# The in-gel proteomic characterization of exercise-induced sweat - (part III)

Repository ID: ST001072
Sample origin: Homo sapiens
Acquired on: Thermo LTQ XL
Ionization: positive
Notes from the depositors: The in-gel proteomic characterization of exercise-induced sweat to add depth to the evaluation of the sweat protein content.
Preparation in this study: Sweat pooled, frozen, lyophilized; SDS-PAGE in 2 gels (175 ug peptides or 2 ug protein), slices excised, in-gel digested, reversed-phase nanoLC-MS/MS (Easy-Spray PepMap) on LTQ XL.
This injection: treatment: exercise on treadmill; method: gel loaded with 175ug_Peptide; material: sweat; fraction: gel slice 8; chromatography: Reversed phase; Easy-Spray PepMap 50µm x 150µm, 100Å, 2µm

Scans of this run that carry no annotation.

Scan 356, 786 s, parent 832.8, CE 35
424.9 <0.034>; 430.9 <0.029>; 561.0 <0.118>; 695.6 <0.038>; 696.8 <1.000>; 718.0 <0.035>; 718.8 <0.128>; 736.7 <0.014>; 737.7 <0.013>; 738.8 <0.127>; 756.6 <0.012>; 786.7 <0.011>; 796.8 <0.013>; 813.9 <0.065>; 814.7 <0.143>; 832.8 <0.015>

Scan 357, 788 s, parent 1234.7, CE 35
697.0 <0.025>; 815.1 <0.010>; 817.1 <0.013>; 826.0 <0.034>; 826.8 <0.181>; 962.7 <0.371>; 984.4 <0.034>; 1004.6 <0.014>; 1038.6 <0.012>; 1046.8 <0.014>; 1080.8 <0.010>; 1096.6 <0.023>; 1097.9 <0.204>; 1098.7 <1.000>; 1106.3 <0.021>; 1119.8 <0.078>; 1120.7 <0.072>; 1140.7 <0.033>; 1188.2 <0.027>; 1198.3 <0.019>; 1215.2 <0.022>; 1216.7 <0.098>

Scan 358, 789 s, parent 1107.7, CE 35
545.0 <0.032>; 654.2 <0.032>; 696.7 <0.034>; 698.8 <0.033>; 709.7 <0.042>; 775.9 <0.083>; 792.9 <0.043>; 819.6 <0.038>; 826.9 <0.231>; 833.9 <0.032>; 834.8 <0.183>; 835.8 <0.110>; 847.9 <0.037>; 911.5 <0.036>; 912.9 <0.047>; 927.6 <0.030>; 970.5 <0.686>; 971.6 <1.000>; 973.7 <0.063>; 975.1 <0.053>; 992.7 <0.428>; 993.7 <0.356>; 1010.9 <0.076>; 1012.2 <0.125>; 1013.2 <0.099>; 1013.8 <0.182>; 1022.1 <0.143>; 1044.5 <0.040>; 1048.7 <0.049>; 1061.0 <0.087>; 1061.8 <0.068>; 1063.3 <0.061>; 1071.4 <0.032>; 1081.7 <0.037>; 1088.5 <0.447>; 1089.6 <0.396>

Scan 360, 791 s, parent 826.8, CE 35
544.9 <0.022>; 553.7 <0.011>; 560.9 <0.085>; 575.2 <0.011>; 596.9 <0.012>; 638.9 <0.014>; 688.9 <0.021>; 689.8 <0.155>; 690.8 <1.000>; 694.8 <0.020>; 696.6 <0.032>; 707.7 <0.067>; 708.6 <0.035>; 711.1 <0.012>; 712.0 <0.187>; 712.8 <0.237>; 714.2 <0.020>; 729.6 <0.018>; 730.7 <0.062>; 732.7 <0.256>; 736.5 <0.013>; 740.9 <0.018>; 741.8 <0.012>; 750.2 <0.024>; 750.8 <0.023>; 762.8 <0.022>; 779.7 <0.012>; 780.8 <0.028>; 782.9 <0.014>; 790.8 <0.039>; 799.3 <0.011>; 806.4 <0.019>; 807.8 <0.107>; 808.6 <0.357>; 809.5 <0.030>; 826.6 <0.067>

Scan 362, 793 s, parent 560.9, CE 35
159.0 <0.163>; 367.1 <0.014>; 424.2 <0.113>; 424.8 <0.405>; 441.8 <0.038>; 446.4 <0.101>; 447.0 <0.105>; 455.8 <0.012>; 460.9 <0.012>; 464.7 <0.029>; 466.0 <0.143>; 466.9 <0.538>; 467.9 <0.016>; 484.1 <0.016>; 484.7 <0.054>; 486.4 <0.025>; 500.2 <0.019>; 501.8 <0.027>; 507.1 <0.022>; 513.2 <0.010>; 514.8 <0.021>; 516.0 <0.030>; 517.0 <0.033>; 523.0 <0.031>; 524.6 <0.062>; 525.4 <0.013>; 528.8 <0.025>; 530.2 <0.016>; 532.7 <0.010>; 533.7 <0.014>; 540.8 <0.012>; 542.8 <1.000>; 543.8 <0.047>; 551.7 <0.010>; 558.8 <0.033>; 561.0 <0.083>

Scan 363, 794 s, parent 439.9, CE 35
153.2 <0.020>; 158.9 <0.031>; 291.1 <0.017>; 302.2 <0.021>; 303.0 <0.172>; 303.9 <0.101>; 307.6 <0.023>; 325.1 <0.105>; 326.0 <0.371>; 327.2 <0.033>; 329.1 <0.053>; 333.0 <0.015>; 343.6 <0.108>; 344.9 <0.277>; 345.9 <0.178>; 346.8 <0.042>; 347.9 <0.023>; 353.3 <0.015>; 354.8 <0.049>; 355.5 <0.047>; 362.7 <0.030>; 375.8 <0.019>; 376.8 <0.023>; 379.9 <0.025>; 383.6 <0.027>; 393.0 <0.020>; 395.0 <0.074>; 396.1 <0.024>; 403.8 <0.026>; 408.5 <0.023>; 412.5 <0.016>; 419.0 <0.021>; 420.9 <0.867>; 421.9 <1.000>; 422.9 <0.189>; 439.7 <0.149>

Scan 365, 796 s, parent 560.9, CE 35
159.0 <0.126>; 279.1 <0.014>; 320.2 <0.016>; 373.2 <0.025>; 374.5 <0.018>; 422.2 <0.025>; 422.9 <0.016>; 424.2 <0.131>; 425.0 <0.406>; 441.9 <0.014>; 445.6 <0.041>; 446.9 <0.237>; 453.1 <0.016>; 464.8 <0.056>; 465.8 <0.060>; 466.8 <0.695>; 467.9 <0.028>; 474.8 <0.054>; 479.7 <0.021>; 482.9 <0.020>; 484.7 <0.037>; 489.0 <0.015>; 497.8 <0.024>; 502.1 <0.015>; 505.9 <0.015>; 515.0 <0.017>; 517.0 <0.079>; 523.0 <0.032>; 524.9 <0.121>; 532.3 <0.017>; 540.7 <0.089>; 541.8 <0.238>; 542.8 <1.000>; 543.9 <0.098>; 551.4 <0.038>; 560.8 <0.209>

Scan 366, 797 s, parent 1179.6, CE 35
534.4 <0.034>; 770.5 <0.081>; 792.9 <0.044>; 827.8 <0.035>; 848.1 <0.038>; 854.9 <0.068>; 890.9 <0.037>; 893.9 <0.031>; 897.6 <0.035>; 906.6 <0.122>; 907.4 <0.127>; 946.9 <0.075>; 950.9 <0.040>; 975.5 <0.035>; 976.1 <0.074>; 991.6 <0.034>; 1042.6 <1.000>; 1043.7 <0.853>; 1047.7 <0.085>; 1048.4 <0.086>; 1060.5 <0.045>; 1064.6 <0.671>; 1065.5 <0.349>; 1082.9 <0.126>; 1085.1 <0.171>; 1085.8 <0.057>; 1091.0 <0.043>; 1091.7 <0.041>; 1093.8 <0.049>; 1132.2 <0.050>; 1133.4 <0.079>; 1140.4 <0.053>; 1141.9 <0.062>; 1143.3 <0.050>; 1160.9 <0.301>; 1161.7 <0.327>

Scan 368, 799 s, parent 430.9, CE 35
158.9 <1.000>; 294.9 <0.205>; 316.2 <0.014>; 317.0 <0.031>; 336.8 <0.431>; 341.1 <0.029>; 342.1 <0.092>; 343.1 <0.040>; 354.3 <0.010>; 359.3 <0.013>; 412.0 <0.040>; 412.9 <0.164>; 431.0 <0.034>

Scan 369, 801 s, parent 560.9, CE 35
158.9 <0.111>; 278.8 <0.020>; 293.1 <0.017>; 349.3 <0.024>; 397.9 <0.019>; 411.0 <0.018>; 423.9 <0.086>; 424.8 <0.505>; 438.2 <0.016>; 440.4 <0.017>; 445.2 <0.024>; 446.8 <0.222>; 464.2 <0.024>; 465.0 <0.112>; 466.2 <0.133>; 467.0 <0.667>; 471.2 <0.018>; 475.9 <0.086>; 483.7 <0.083>; 485.9 <0.019>; 488.8 <0.016>; 497.9 <0.038>; 514.0 <0.024>; 514.8 <0.055>; 516.1 <0.063>; 517.0 <0.050>; 519.9 <0.016>; 523.2 <0.027>; 524.8 <0.057>; 531.2 <0.016>; 533.1 <0.022>; 540.9 <0.120>; 542.1 <0.293>; 542.8 <1.000>; 543.8 <0.089>; 560.6 <0.158>

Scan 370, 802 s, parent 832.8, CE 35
425.0 <0.035>; 430.9 <0.031>; 560.9 <0.122>; 696.7 <1.000>; 718.0 <0.061>; 718.9 <0.122>; 735.7 <0.013>; 736.8 <0.014>; 738.7 <0.150>; 769.6 <0.015>; 786.8 <0.011>; 796.3 <0.020>; 796.9 <0.012>; 812.5 <0.012>; 813.7 <0.043>; 814.7 <0.178>; 832.8 <0.021>

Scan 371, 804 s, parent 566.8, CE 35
336.6 <0.012>; 337.2 <0.016>; 380.9 <0.010>; 429.8 <0.061>; 430.9 <1.000>; 434.3 <0.010>; 447.4 <0.014>; 451.9 <0.070>; 452.8 <0.242>; 453.9 <0.015>; 470.5 <0.031>; 471.6 <0.051>; 472.8 <0.331>; 473.8 <0.011>; 490.0 <0.021>; 490.9 <0.021>; 501.2 <0.010>; 505.9 <0.010>; 507.8 <0.010>; 509.0 <0.019>; 510.9 <0.015>; 522.0 <0.010>; 530.2 <0.013>; 530.9 <0.033>; 540.5 <0.012>; 547.3 <0.044>; 548.2 <0.276>; 548.9 <0.629>; 549.9 <0.070>; 551.0 <0.010>; 566.8 <0.092>

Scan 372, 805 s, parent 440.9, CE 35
133.2 <0.013>; 158.9 <0.382>; 167.2 <0.010>; 283.2 <0.021>; 304.1 <0.030>; 305.0 <0.051>; 325.8 <0.107>; 326.9 <0.066>; 329.7 <0.011>; 344.1 <0.013>; 344.9 <0.021>; 346.8 <0.274>; 347.8 <0.021>; 354.7 <0.053>; 378.3 <0.023>; 379.2 <0.013>; 384.8 <0.011>; 394.0 <0.014>; 396.2 <0.013>; 397.1 <0.024>; 403.8 <0.046>; 404.8 <0.021>; 405.9 <0.016>; 409.9 <0.014>; 411.2 <0.012>; 413.2 <0.024>; 420.9 <0.043>; 422.0 <0.610>; 422.9 <1.000>; 423.9 <0.085>; 438.2 <0.031>; 441.0 <0.107>

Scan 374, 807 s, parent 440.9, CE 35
159.0 <0.277>; 292.6 <0.013>; 294.0 <0.016>; 298.0 <0.010>; 303.9 <0.047>; 305.0 <0.112>; 306.9 <0.011>; 325.8 <0.202>; 327.1 <0.076>; 343.8 <0.034>; 344.8 <0.028>; 345.9 <0.044>; 347.0 <0.135>; 350.9 <0.013>; 354.7 <0.035>; 360.6 <0.018>; 361.8 <0.016>; 365.2 <0.014>; 377.2 <0.022>; 378.9 <0.020>; 380.1 <0.010>; 381.1 <0.031>; 382.1 <0.011>; 384.0 <0.012>; 392.6 <0.027>; 394.4 <0.036>; 397.1 <0.047>; 402.8 <0.020>; 405.2 <0.045>; 410.8 <0.020>; 419.7 <0.017>; 421.2 <0.174>; 422.0 <0.630>; 422.9 <1.000>; 423.8 <0.094>; 440.9 <0.245>

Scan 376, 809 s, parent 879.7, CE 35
544.8 <0.035>; 591.9 <0.035>; 596.1 <0.047>; 606.7 <0.036>; 651.9 <0.036>; 697.0 <0.040>; 742.7 <1.000>; 743.8 <0.644>; 746.9 <0.097>; 747.8 <0.031>; 761.5 <0.054>; 764.7 <0.927>; 765.7 <0.892>; 766.9 <0.043>; 782.3 <0.140>; 782.9 <0.103>; 783.9 <0.331>; 784.9 <0.375>; 785.8 <0.376>; 790.0 <0.041>; 800.2 <0.032>; 815.7 <0.054>; 816.7 <0.134>; 824.7 <0.076>; 832.8 <0.135>; 833.8 <0.092>; 834.7 <0.094>; 841.8 <0.061>; 843.0 <0.079>; 843.8 <0.222>; 858.9 <0.048>; 860.0 <0.085>; 860.9 <0.800>; 861.8 <0.983>; 862.8 <0.085>; 879.7 <0.177>

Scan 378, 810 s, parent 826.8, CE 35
474.0 <0.016>; 545.0 <0.036>; 561.0 <0.064>; 668.9 <0.012>; 689.8 <0.141>; 690.8 <1.000>; 693.5 <0.011>; 694.9 <0.038>; 696.9 <0.012>; 707.9 <0.140>; 708.8 <0.020>; 710.5 <0.014>; 711.3 <0.030>; 712.2 <0.130>; 712.8 <0.283>; 714.6 <0.013>; 729.7 <0.049>; 730.7 <0.037>; 731.9 <0.044>; 732.7 <0.231>; 733.8 <0.011>; 740.8 <0.025>; 741.7 <0.028>; 750.6 <0.012>; 759.9 <0.011>; 762.8 <0.020>; 764.0 <0.021>; 773.0 <0.012>; 780.7 <0.031>; 789.8 <0.017>; 790.7 <0.043>; 805.8 <0.018>; 807.8 <0.175>; 808.8 <0.384>; 809.9 <0.017>; 826.7 <0.054>

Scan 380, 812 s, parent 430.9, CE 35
159.0 <1.000>; 295.0 <0.271>; 316.3 <0.015>; 316.9 <0.021>; 336.9 <0.487>; 341.0 <0.034>; 342.0 <0.086>; 343.1 <0.048>; 358.9 <0.016>; 412.0 <0.046>; 412.8 <0.182>; 430.9 <0.016>

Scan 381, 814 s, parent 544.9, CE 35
159.0 <0.151>; 359.1 <0.018>; 407.5 <0.018>; 408.7 <0.065>; 426.8 <0.011>; 429.6 <0.036>; 430.9 <0.277>; 449.9 <0.051>; 450.9 <0.241>; 451.9 <0.032>; 462.5 <0.010>; 468.4 <0.024>; 469.0 <0.031>; 473.0 <0.011>; 482.3 <0.013>; 491.3 <0.010>; 495.3 <0.011>; 498.9 <0.026>; 500.1 <0.013>; 501.0 <0.066>; 504.0 <0.012>; 508.8 <0.070>; 517.1 <0.015>; 525.1 <0.053>; 526.8 <1.000>; 527.6 <0.094>; 528.4 <0.044>; 542.9 <0.012>; 544.8 <0.072>

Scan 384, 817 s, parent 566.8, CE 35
336.7 <0.014>; 430.8 <1.000>; 451.9 <0.029>; 453.0 <0.213>; 470.2 <0.014>; 470.8 <0.015>; 472.8 <0.350>; 473.6 <0.019>; 477.8 <0.020>; 482.1 <0.018>; 489.3 <0.014>; 491.0 <0.013>; 494.9 <0.020>; 503.0 <0.011>; 507.7 <0.014>; 518.6 <0.014>; 521.7 <0.011>; 522.9 <0.016>; 523.9 <0.014>; 528.8 <0.015>; 530.7 <0.044>; 546.7 <0.042>; 548.0 <0.136>; 548.8 <0.459>; 549.8 <0.055>; 566.8 <0.085>

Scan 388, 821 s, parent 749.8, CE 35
295.9 <0.036>; 519.8 <0.076>; 542.0 <0.126>; 544.8 <0.078>; 561.3 <0.048>; 591.9 <0.035>; 612.7 <1.000>; 613.7 <0.806>; 629.9 <0.031>; 631.4 <0.031>; 632.2 <0.031>; 634.1 <0.136>; 635.0 <0.339>; 636.0 <0.809>; 637.8 <0.050>; 652.0 <0.030>; 653.6 <0.246>; 654.9 <0.294>; 655.8 <0.820>; 656.7 <0.059>; 663.5 <0.028>; 669.3 <0.034>; 673.0 <0.036>; 687.2 <0.063>; 690.6 <0.033>; 703.8 <0.068>; 705.0 <0.076>; 705.7 <0.079>; 711.8 <0.048>; 713.7 <0.178>; 714.7 <0.039>; 730.6 <0.608>; 731.7 <0.997>; 732.9 <0.122>; 740.2 <0.042>; 749.7 <0.216>

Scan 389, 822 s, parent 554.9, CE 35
282.7 <0.015>; 333.5 <0.013>; 417.8 <0.056>; 418.9 <0.122>; 424.9 <0.058>; 439.8 <0.076>; 440.9 <0.096>; 457.0 <0.018>; 460.0 <0.117>; 460.8 <0.326>; 461.5 <0.040>; 468.8 <0.019>; 469.9 <0.014>; 478.4 <0.090>; 479.2 <0.028>; 491.9 <0.018>; 493.7 <0.013>; 494.4 <0.021>; 502.6 <0.018>; 508.6 <0.013>; 510.0 <0.029>; 511.0 <0.028>; 512.9 <0.014>; 516.8 <0.015>; 518.6 <0.085>; 522.7 <0.014>; 524.1 <0.020>; 528.9 <0.016>; 534.8 <0.100>; 536.0 <0.197>; 536.8 <1.000>; 537.9 <0.144>; 544.4 <0.024>; 545.5 <0.014>; 552.4 <0.012>; 554.6 <0.118>

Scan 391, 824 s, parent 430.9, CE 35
159.0 <1.000>; 164.8 <0.015>; 294.8 <0.185>; 317.0 <0.042>; 334.8 <0.012>; 336.9 <0.650>; 341.2 <0.036>; 342.1 <0.112>; 343.0 <0.032>; 354.3 <0.014>; 358.7 <0.015>; 394.9 <0.011>; 411.8 <0.048>; 412.9 <0.209>; 430.6 <0.045>

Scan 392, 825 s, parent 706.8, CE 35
499.0 <0.034>; 518.2 <0.032>; 519.0 <0.025>; 520.9 <0.026>; 567.0 <0.025>; 569.0 <0.048>; 570.0 <0.229>; 570.9 <0.297>; 575.0 <0.022>; 592.5 <0.604>; 593.1 <1.000>; 610.0 <0.033>; 610.7 <0.066>; 612.0 <0.169>; 612.7 <0.919>; 613.6 <0.049>; 617.5 <0.028>; 620.9 <0.062>; 621.9 <0.023>; 630.1 <0.033>; 630.9 <0.144>; 634.2 <0.022>; 642.8 <0.034>; 648.9 <0.070>; 660.5 <0.072>; 661.2 <0.025>; 662.2 <0.022>; 662.8 <0.023>; 670.6 <0.048>; 687.2 <0.115>; 688.0 <0.205>; 688.7 <0.701>; 689.8 <0.081>; 697.6 <0.021>; 704.5 <0.024>; 706.8 <0.073>

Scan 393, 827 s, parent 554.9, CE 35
389.6 <0.017>; 400.3 <0.017>; 417.4 <0.024>; 418.2 <0.060>; 419.0 <0.209>; 421.0 <0.027>; 422.9 <0.029>; 439.5 <0.040>; 441.0 <0.183>; 458.9 <0.070>; 460.3 <0.176>; 461.0 <0.441>; 461.8 <0.034>; 465.9 <0.016>; 468.9 <0.033>; 477.0 <0.023>; 478.1 <0.099>; 478.8 <0.055>; 497.8 <0.019>; 501.1 <0.020>; 507.6 <0.042>; 508.8 <0.076>; 509.9 <0.022>; 510.9 <0.051>; 513.7 <0.022>; 516.1 <0.038>; 516.9 <0.027>; 518.2 <0.035>; 519.0 <0.083>; 524.6 <0.043>; 534.2 <0.020>; 535.1 <0.150>; 536.3 <0.345>; 536.9 <1.000>; 537.9 <0.127>; 554.8 <0.176>

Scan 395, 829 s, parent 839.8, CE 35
430.9 <0.157>; 566.9 <0.224>; 567.8 <0.096>; 631.9 <0.029>; 645.2 <0.042>; 685.7 <0.027>; 702.0 <0.064>; 702.8 <1.000>; 703.8 <0.685>; 707.9 <0.029>; 725.0 <0.570>; 725.9 <0.612>; 742.7 <0.070>; 743.4 <0.130>; 744.7 <0.208>; 745.8 <0.276>; 751.8 <0.023>; 754.4 <0.052>; 763.6 <0.048>; 765.6 <0.029>; 776.0 <0.071>; 780.0 <0.021>; 792.4 <0.025>; 793.7 <0.063>; 794.9 <0.026>; 795.8 <0.041>; 802.0 <0.037>; 802.9 <0.085>; 803.6 <0.123>; 812.1 <0.033>; 819.0 <0.034>; 820.0 <0.083>; 820.8 <0.243>; 821.8 <0.636>; 822.8 <0.044>; 839.7 <0.041>

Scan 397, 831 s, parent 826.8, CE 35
544.9 <0.038>; 553.9 <0.019>; 561.0 <0.082>; 576.4 <0.021>; 596.8 <0.033>; 622.8 <0.026>; 674.8 <0.022>; 688.8 <0.022>; 690.0 <0.440>; 690.9 <1.000>; 692.8 <0.023>; 695.0 <0.028>; 707.9 <0.076>; 708.9 <0.047>; 711.8 <0.266>; 712.8 <0.499>; 729.7 <0.049>; 730.8 <0.049>; 731.7 <0.057>; 732.8 <0.334>; 733.8 <0.019>; 741.7 <0.031>; 750.2 <0.052>; 762.9 <0.020>; 763.8 <0.018>; 780.8 <0.108>; 782.0 <0.020>; 782.7 <0.029>; 787.9 <0.019>; 790.5 <0.070>; 803.8 <0.020>; 806.7 <0.025>; 808.0 <0.216>; 808.8 <0.471>; 809.7 <0.052>; 826.7 <0.086>

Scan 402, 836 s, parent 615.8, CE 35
408.9 <0.093>; 430.8 <0.035>; 478.0 <0.043>; 478.9 <0.325>; 480.0 <0.298>; 500.8 <0.354>; 501.8 <0.314>; 503.1 <0.053>; 517.3 <0.054>; 518.4 <0.069>; 519.5 <0.252>; 520.9 <0.648>; 521.9 <0.471>; 522.7 <0.067>; 529.0 <0.039>; 535.0 <0.044>; 539.4 <0.099>; 542.6 <0.038>; 544.0 <0.062>; 552.8 <0.099>; 555.9 <0.062>; 568.6 <0.036>; 569.8 <0.029>; 571.5 <0.051>; 578.0 <0.044>; 578.9 <0.141>; 579.8 <0.189>; 594.8 <0.076>; 596.0 <0.119>; 596.9 <1.000>; 597.9 <0.741>; 598.9 <0.053>; 600.9 <0.032>; 613.8 <0.028>; 615.4 <0.209>; 616.1 <0.064>

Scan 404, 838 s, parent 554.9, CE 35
159.2 <0.019>; 227.0 <0.026>; 353.2 <0.015>; 365.8 <0.016>; 401.1 <0.015>; 417.9 <0.077>; 419.0 <0.245>; 425.0 <0.062>; 440.0 <0.072>; 441.0 <0.278>; 442.8 <0.015>; 459.0 <0.065>; 460.7 <0.810>; 468.9 <0.030>; 469.6 <0.060>; 473.2 <0.017>; 477.0 <0.015>; 478.5 <0.100>; 482.1 <0.014>; 483.0 <0.021>; 491.9 <0.022>; 494.0 <0.016>; 497.1 <0.030>; 500.8 <0.025>; 508.5 <0.016>; 509.2 <0.031>; 510.1 <0.027>; 510.9 <0.051>; 518.8 <0.141>; 525.2 <0.016>; 534.0 <0.019>; 534.9 <0.110>; 536.2 <0.431>; 536.9 <1.000>; 537.7 <0.120>; 554.7 <0.266>

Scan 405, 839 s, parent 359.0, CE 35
159.2 <0.015>; 164.9 <0.015>; 222.8 <0.040>; 261.1 <0.010>; 264.8 <0.036>; 268.1 <0.035>; 269.1 <0.064>; 270.1 <0.055>; 271.0 <0.070>; 279.1 <0.069>; 287.0 <0.023>; 297.0 <0.013>; 313.3 <0.015>; 314.5 <0.020>; 322.9 <0.023>; 327.2 <0.031>; 329.1 <0.011>; 338.9 <0.048>; 340.4 <0.129>; 341.0 <1.000>; 342.0 <0.060>; 343.0 <0.034>; 350.1 <0.012>; 359.3 <0.023>

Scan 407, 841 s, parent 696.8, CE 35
508.6 <0.011>; 560.9 <1.000>; 577.9 <0.010>; 578.8 <0.017>; 581.8 <0.025>; 582.9 <0.089>; 600.2 <0.012>; 600.9 <0.020>; 602.8 <0.286>; 603.6 <0.012>; 610.9 <0.010>; 619.4 <0.015>; 620.4 <0.024>; 624.2 <0.010>; 651.1 <0.011>; 653.0 <0.020>; 660.9 <0.011>; 678.6 <0.230>; 679.7 <0.013>; 696.6 <0.034>

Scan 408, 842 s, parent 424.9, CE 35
159.0 <1.000>; 164.7 <0.011>; 197.9 <0.014>; 246.7 <0.015>; 267.1 <0.010>; 288.9 <0.058>; 295.0 <0.014>; 309.9 <0.051>; 310.7 <0.050>; 326.0 <0.013>; 329.0 <0.016>; 330.0 <0.036>; 330.9 <0.363>; 331.6 <0.013>; 333.0 <0.017>; 339.0 <0.027>; 351.9 <0.051>; 352.9 <0.012>; 360.6 <0.012>; 367.1 <0.023>; 379.1 <0.024>; 379.9 <0.020>; 381.0 <0.052>; 388.0 <0.027>; 389.0 <0.027>; 394.6 <0.013>; 397.1 <0.027>; 404.8 <0.067>; 405.8 <0.204>; 406.8 <0.503>; 407.8 <0.091>; 409.0 <0.011>; 410.9 <0.014>; 425.0 <0.059>

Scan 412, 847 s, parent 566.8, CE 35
430.8 <1.000>; 452.2 <0.058>; 453.0 <0.128>; 454.9 <0.014>; 470.8 <0.017>; 472.8 <0.364>; 473.9 <0.011>; 481.1 <0.013>; 481.8 <0.011>; 489.0 <0.011>; 489.8 <0.012>; 490.6 <0.029>; 492.8 <0.013>; 504.1 <0.016>; 510.7 <0.016>; 521.7 <0.026>; 522.6 <0.014>; 528.9 <0.012>; 530.2 <0.021>; 531.0 <0.029>; 546.8 <0.027>; 548.7 <0.766>; 549.9 <0.060>; 566.7 <0.089>

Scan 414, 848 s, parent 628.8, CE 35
363.1 <0.037>; 399.0 <0.037>; 425.0 <0.108>; 477.4 <0.036>; 491.8 <0.358>; 492.8 <0.281>; 495.8 <0.048>; 508.9 <0.056>; 511.3 <0.091>; 513.9 <0.405>; 514.9 <0.245>; 523.9 <0.041>; 529.1 <0.039>; 531.0 <0.047>; 532.7 <0.078>; 533.9 <0.355>; 534.9 <0.683>; 542.1 <0.047>; 542.9 <0.133>; 544.2 <0.130>; 551.0 <0.083>; 556.5 <0.036>; 566.0 <0.037>; 582.9 <0.142>; 583.7 <0.079>; 585.2 <0.041>; 590.3 <0.065>; 592.1 <0.150>; 592.9 <0.121>; 601.8 <0.062>; 608.1 <0.057>; 608.9 <0.157>; 609.8 <0.885>; 610.8 <1.000>; 611.8 <0.118>; 628.7 <0.217>

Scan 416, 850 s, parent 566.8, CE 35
295.0 <0.011>; 337.1 <0.027>; 378.8 <0.033>; 430.2 <0.139>; 431.0 <1.000>; 433.9 <0.010>; 451.9 <0.038>; 452.9 <0.219>; 471.0 <0.010>; 472.8 <0.479>; 481.9 <0.014>; 486.5 <0.010>; 490.6 <0.020>; 510.8 <0.010>; 521.9 <0.018>; 522.7 <0.027>; 524.7 <0.010>; 530.3 <0.026>; 530.9 <0.032>; 546.5 <0.041>; 547.8 <0.117>; 548.8 <0.579>; 549.8 <0.078>; 566.8 <0.059>

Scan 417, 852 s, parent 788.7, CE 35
515.9 <0.041>; 582.8 <0.026>; 601.2 <0.033>; 610.0 <0.022>; 634.9 <0.025>; 651.7 <0.326>; 652.8 <0.574>; 656.3 <0.046>; 671.1 <0.032>; 673.7 <0.767>; 674.7 <0.789>; 676.8 <0.051>; 691.8 <0.252>; 692.8 <0.137>; 693.8 <0.158>; 694.8 <0.365>; 702.8 <0.076>; 703.6 <0.022>; 711.4 <0.025>; 712.3 <0.025>; 724.9 <0.029>; 726.0 <0.055>; 728.4 <0.036>; 740.9 <0.032>; 742.5 <0.182>; 744.9 <0.023>; 751.0 <0.034>; 752.5 <0.156>; 756.4 <0.022>; 760.3 <0.033>; 768.9 <0.146>; 769.9 <0.421>; 770.8 <1.000>; 771.8 <0.075>; 776.2 <0.031>; 788.5 <0.117>

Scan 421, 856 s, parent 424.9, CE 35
158.9 <1.000>; 273.2 <0.036>; 288.8 <0.039>; 295.0 <0.012>; 310.3 <0.023>; 311.0 <0.038>; 313.1 <0.015>; 326.5 <0.023>; 329.2 <0.028>; 330.2 <0.070>; 330.9 <0.258>; 331.8 <0.021>; 334.7 <0.018>; 340.1 <0.014>; 347.4 <0.013>; 348.5 <0.021>; 362.0 <0.015>; 368.2 <0.014>; 380.0 <0.048>; 381.0 <0.031>; 388.9 <0.021>; 394.1 <0.017>; 397.1 <0.020>; 404.9 <0.077>; 405.9 <0.188>; 406.8 <0.432>; 407.9 <0.069>; 424.9 <0.115>

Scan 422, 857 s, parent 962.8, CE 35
561.0 <0.021>; 690.7 <0.026>; 732.8 <0.019>; 826.6 <1.000>; 848.4 <0.166>; 849.1 <0.038>; 854.8 <0.011>; 866.5 <0.027>; 867.8 <0.015>; 868.9 <0.166>; 877.5 <0.015>; 898.4 <0.013>; 944.5 <0.126>; 962.5 <0.019>

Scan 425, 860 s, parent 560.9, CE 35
158.9 <0.058>; 217.9 <0.022>; 339.2 <0.021>; 424.3 <0.093>; 425.0 <0.402>; 446.2 <0.064>; 446.9 <0.181>; 464.6 <0.059>; 466.1 <0.062>; 466.9 <0.740>; 467.9 <0.032>; 471.7 <0.023>; 478.1 <0.020>; 481.6 <0.021>; 482.8 <0.042>; 484.2 <0.030>; 484.9 <0.054>; 485.9 <0.022>; 496.9 <0.029>; 514.9 <0.050>; 516.0 <0.030>; 517.0 <0.026>; 519.9 <0.046>; 522.8 <0.023>; 524.0 <0.022>; 524.9 <0.068>; 525.9 <0.045>; 527.5 <0.020>; 530.7 <0.022>; 540.9 <0.080>; 541.9 <0.225>; 542.9 <1.000>; 543.8 <0.197>; 550.9 <0.022>; 559.0 <0.035>; 560.6 <0.204>

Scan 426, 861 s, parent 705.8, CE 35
515.8 <0.029>; 568.3 <0.049>; 569.0 <0.262>; 569.8 <0.287>; 587.9 <0.024>; 589.2 <0.027>; 590.7 <0.333>; 591.9 <0.476>; 607.1 <0.024>; 609.2 <0.025>; 609.8 <0.056>; 611.0 <0.350>; 611.9 <0.356>; 614.0 <0.030>; 620.7 <0.104>; 629.5 <0.068>; 631.9 <0.037>; 633.8 <0.030>; 638.2 <0.035>; 650.0 <0.032>; 651.8 <0.039>; 659.7 <0.034>; 662.9 <0.025>; 667.7 <0.058>; 669.1 <0.024>; 670.0 <0.088>; 676.8 <0.025>; 678.1 <0.044>; 684.9 <0.042>; 685.7 <0.045>; 687.0 <0.385>; 687.8 <1.000>; 688.8 <0.046>; 697.9 <0.039>; 704.1 <0.040>; 705.5 <0.218>

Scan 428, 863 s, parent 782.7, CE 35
374.0 <0.029>; 431.0 <0.018>; 509.8 <0.021>; 510.8 <0.019>; 560.8 <0.064>; 576.8 <0.019>; 629.3 <0.024>; 645.8 <1.000>; 646.9 <0.420>; 653.8 <0.021>; 663.7 <0.030>; 664.9 <0.029>; 667.6 <0.586>; 668.8 <0.296>; 684.8 <0.037>; 685.9 <0.059>; 686.7 <0.029>; 687.9 <0.216>; 688.8 <0.226>; 689.8 <0.027>; 696.8 <0.272>; 697.9 <0.042>; 706.0 <0.034>; 706.9 <0.017>; 718.9 <0.031>; 728.0 <0.019>; 736.8 <0.034>; 737.8 <0.039>; 738.6 <0.041>; 740.9 <0.034>; 745.8 <0.027>; 746.6 <0.042>; 755.6 <0.026>; 763.7 <0.354>; 764.7 <0.466>; 782.7 <0.058>
